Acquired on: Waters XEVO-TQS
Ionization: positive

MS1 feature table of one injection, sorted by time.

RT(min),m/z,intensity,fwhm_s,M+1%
0.10,120.278,1.7e6,12,-
0.13,138.519,2.1e6,9,-
0.13,279.394,1.7e6,6,-
0.15,149.464,3.1e6,16,-
0.15,150.360,2.8e6,11,-
0.15,139.223,2.6e6,18,-
0.15,132.183,2.4e6,10,-
0.15,279.330,2.0e6,11,-
0.17,163.801,3.7e6,10,-
0.17,163.737,3.5e6,5,-
0.18,142.487,3.8e6,11,-
0.18,118.037,3.2e6,6,-
0.18,131.799,3.1e6,12,-
0.18,117.781,2.7e6,8,-
0.18,139.095,2.6e6,7,-
0.18,159.449,2.5e6,10,-
0.18,121.558,2.4e6,22,-
0.20,203.228,3.6e6,7,-
0.20,183.643,3.5e6,4,-
0.20,110.869,3.5e6,5,-
0.20,183.963,3.3e6,8,-
0.20,131.671,3.0e6,11,-
0.20,131.863,3.0e6,19,-
0.20,111.253,3.0e6,7,-
0.20,147.032,2.8e6,10,-
0.20,131.735,2.8e6,16,-
0.20,132.119,2.8e6,9,-
0.20,159.769,2.6e6,18,-
0.20,177.498,2.2e6,8,-
0.22,111.125,3.4e6,6,-
0.23,133.079,3.9e6,7,-
0.23,118.806,2.6e6,41,-
0.23,116.309,1.9e6,7,-
0.25,177.626,2.3e6,5,-
0.27,124.566,1.4e6,13,-
0.28,132.503,2.7e6,77,-
0.28,217.053,2.3e6,8,-
0.28,150.296,2.0e6,12,-
0.28,178.778,1.5e6,19,-
0.30,216.605,3.7e6,7,-
